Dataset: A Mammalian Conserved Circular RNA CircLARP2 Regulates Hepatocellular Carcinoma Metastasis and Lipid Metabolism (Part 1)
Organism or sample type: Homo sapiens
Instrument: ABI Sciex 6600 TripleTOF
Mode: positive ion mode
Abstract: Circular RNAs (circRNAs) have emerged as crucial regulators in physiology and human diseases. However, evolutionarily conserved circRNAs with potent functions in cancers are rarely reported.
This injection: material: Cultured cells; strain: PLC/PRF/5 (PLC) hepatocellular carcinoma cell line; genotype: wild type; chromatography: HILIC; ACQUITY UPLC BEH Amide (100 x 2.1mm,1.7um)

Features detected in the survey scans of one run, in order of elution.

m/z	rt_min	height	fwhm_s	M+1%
966.020	5.22	1.4e5	10	18
720.011	5.22	7.9e4	12	-
884.518	5.22	6.5e4	11	16
925.521	5.22	5.0e4	12	22
1007.523	5.22	4.5e4	11	-
1089.526	5.22	4.1e4	11	21
763.017	5.22	4.1e4	16	-
1171.527	5.22	3.3e4	12	155
761.015	5.23	1.2e6	14	-
1171.028	5.23	1.6e5	10	31
1048.024	5.23	8.5e4	10	28
966.523	5.23	6.6e4	10	12
731.998	5.23	2.5e4	8	-
1130.022	5.24	6.8e4	10	28
681.012	5.24	5.3e4	16	-
843.018	5.25	1.4e6	12	-
1008.026	5.25	1.2e5	12	-
638.009	5.25	2.3e4	11	-
772.992	5.27	2.4e4	18	-
515.006	5.28	5.1e6	16	-
268.998	5.28	4.9e6	20	4
433.003	5.28	2.9e6	17	9
597.010	5.28	2.0e6	15	12
351.000	5.29	3.7e5	20	9
895.994	5.29	2.1e4	17	-
526.990	5.30	2.9e4	6	-
186.994	5.32	2.0e6	21	4
1112.983	5.37	4.1e4	16	34
649.989	5.37	3.0e4	17	-
690.989	5.37	2.7e4	19	13
608.987	5.38	2.9e4	17	7
731.991	5.38	2.7e4	14	18
1030.982	5.40	5.5e4	17	25
866.975	5.42	6.9e4	10	21
948.979	5.42	6.4e4	12	23
567.988	5.42	3.4e4	13	41
784.974	5.43	7.6e4	10	25
456.962	5.43	5.4e4	11	-
702.970	5.44	8.2e4	10	17
620.969	5.45	8.5e4	9	-
